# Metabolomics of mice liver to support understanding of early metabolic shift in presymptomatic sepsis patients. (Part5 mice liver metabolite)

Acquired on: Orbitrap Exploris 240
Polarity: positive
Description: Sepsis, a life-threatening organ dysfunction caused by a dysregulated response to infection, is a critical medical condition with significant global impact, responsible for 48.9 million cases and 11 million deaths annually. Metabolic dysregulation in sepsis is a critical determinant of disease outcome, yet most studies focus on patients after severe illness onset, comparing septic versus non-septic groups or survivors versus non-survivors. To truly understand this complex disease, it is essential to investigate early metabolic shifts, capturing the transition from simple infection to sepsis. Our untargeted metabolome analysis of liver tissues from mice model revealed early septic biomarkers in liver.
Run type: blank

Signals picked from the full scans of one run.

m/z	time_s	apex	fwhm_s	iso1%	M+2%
120.957	61	6.8e4	3	-	-
230.890	61	5.5e4	4	-	-
266.912	61	4.7e4	5	-	-
266.887	61	3.9e4	3	-	-
138.967	61	3.5e4	2	-	-
446.853	61	3.2e4	4	-	-
134.996	61	3.1e4	3	-	-
376.820	61	3.0e4	4	-	-
166.987	61	2.7e4	54	-	-
394.831	61	2.6e4	4	-	-
247.916	61	2.2e4	3	-	-
347.818	61	2.2e4	3	-	-
93.980	61	2.1e4	64	-	-
231.218	62	2.8e4	4	-	-
189.073	65	6.0e4	3	-	-
115.037	65	5.2e4	5	-	-
314.850	65	5.0e4	3	-	-
460.780	65	2.0e4	3	-	-
135.969	66	4.3e5	149	-	-
107.974	66	5.2e4	27	-	-
271.871	67	4.2e4	4	-	-
253.860	67	3.1e4	5	-	-
354.769	67	2.2e4	6	-	-
213.207	68	9.2e4	5	14	-
482.836	69	6.2e4	16	-	-
431.818	69	5.7e4	8	21	-
467.802	69	4.9e4	16	-	-
485.811	69	4.4e4	16	-	-
464.826	69	4.3e4	16	-	-
478.839	69	2.8e4	14	-	-
172.008	69	2.3e4	13	-	-
144.997	69	5.4e4	13	-	-
481.819	69	4.5e4	16	-	-
144.013	69	2.9e4	13	-	-
479.854	69	2.5e4	15	-	-
245.234	69	2.4e4	4	-	-
276.873	69	2.2e4	17	-	-
272.881	70	2.0e4	15	-	-
279.884	70	2.0e4	14	-	-
398.805	71	3.0e4	15	-	-
